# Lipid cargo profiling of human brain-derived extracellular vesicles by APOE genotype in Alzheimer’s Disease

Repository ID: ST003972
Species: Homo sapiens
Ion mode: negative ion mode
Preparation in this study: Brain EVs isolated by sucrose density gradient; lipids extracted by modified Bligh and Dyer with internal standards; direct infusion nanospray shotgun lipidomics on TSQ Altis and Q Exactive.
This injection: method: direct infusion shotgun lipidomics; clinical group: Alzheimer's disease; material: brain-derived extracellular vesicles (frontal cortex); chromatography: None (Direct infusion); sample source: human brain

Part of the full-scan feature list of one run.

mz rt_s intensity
943.804 182 6.7e4
813.512 182 6.7e4
740.984 182 6.3e4
779.522 182 6.1e4
832.514 182 5.7e4
626.952 182 5.3e4
585.435 182 6.3e4
744.954 182 5.4e4
787.569 183 6.7e4
858.624 183 6.0e4
733.490 184 6.5e4
912.489 185 6.3e4
937.943 185 5.8e4
768.958 185 5.4e4
958.923 185 6.5e4
674.368 186 6.3e4
821.857 186 6.3e4
567.130 186 6.6e4
656.557 187 5.0e4
694.957 189 6.3e4
827.524 189 6.2e4
700.485 189 6.0e4
664.348 189 5.8e4
819.536 189 6.5e4
811.569 189 5.9e4
862.610 190 6.6e4
950.570 190 6.5e4
736.406 190 5.3e4
697.611 191 6.7e4
819.615 191 6.7e4
676.949 193 5.8e4
632.492 193 5.6e4
851.659 194 6.6e4
674.368 194 6.5e4
757.467 195 6.2e4
753.506 196 6.6e4
694.957 196 5.7e4
799.551 196 5.1e4
756.518 197 6.2e4
954.844 197 5.6e4
883.518 197 6.4e4
763.511 198 6.6e4
773.554 198 6.3e4
799.532 198 6.2e4
611.156 199 6.3e4
637.355 199 5.8e4
782.498 199 5.7e4
698.973 199 6.2e4
877.509 200 5.0e4
768.958 202 6.6e4
827.492 202 6.3e4
709.442 203 6.7e4
851.563 203 6.3e4
760.551 204 6.7e4
821.858 204 6.5e4
729.564 204 6.4e4
609.159 204 6.2e4
890.536 204 5.6e4
567.130 204 6.7e4
886.942 205 5.5e4
769.519 206 6.3e4
845.538 206 6.2e4
787.856 207 6.4e4
827.562 207 6.4e4
823.566 207 6.0e4
660.449 208 5.3e4
752.535 208 6.5e4
741.992 208 6.3e4
838.524 208 6.1e4
756.518 208 5.6e4
868.608 210 6.6e4
713.374 210 5.7e4
606.379 211 6.0e4
832.513 211 6.2e4
922.658 212 6.1e4
754.942 213 6.7e4
842.518 213 6.3e4
842.627 213 5.8e4
954.844 213 5.8e4
657.505 214 5.4e4
751.528 214 6.2e4
787.855 215 6.2e4
732.483 215 6.1e4
694.957 216 6.2e4
975.836 216 6.1e4
710.973 217 6.5e4
915.644 218 6.3e4
774.966 218 6.1e4
710.953 218 6.0e4
986.938 218 5.5e4
808.933 218 5.5e4
877.629 218 6.0e4
874.609 218 5.6e4
632.492 219 6.2e4
758.494 219 6.0e4
838.524 220 5.3e4
595.441 220 4.9e4
744.491 221 5.8e4
727.529 221 5.8e4
821.518 222 6.6e4
787.568 222 6.1e4
732.483 222 6.5e4
637.355 222 6.0e4
697.610 222 6.0e4
793.505 223 6.7e4
754.942 223 6.4e4
868.608 223 6.1e4
653.493 224 5.9e4
601.461 225 6.4e4
782.498 225 6.1e4
892.646 225 6.0e4
674.368 226 6.4e4
965.562 226 6.2e4
678.363 227 6.3e4
877.510 227 5.5e4
821.858 227 5.4e4
779.543 227 6.2e4
975.837 227 4.9e4
744.955 228 6.5e4
567.130 228 5.7e4
565.133 228 5.3e4
599.320 229 5.9e4
744.492 230 6.2e4
912.568 230 6.0e4
910.940 230 5.8e4
915.525 230 6.3e4
584.518 231 6.5e4
699.981 231 5.7e4
903.608 231 4.5e4
912.488 232 6.6e4
806.571 232 6.2e4
954.843 232 5.7e4
893.538 233 5.3e4
796.600 234 6.2e4
682.574 234 5.7e4
727.529 234 5.8e4
687.608 235 5.4e4
950.570 236 5.4e4
922.658 236 5.2e4
823.566 237 6.5e4
676.384 237 5.9e4
585.435 238 5.0e4
769.519 239 6.5e4
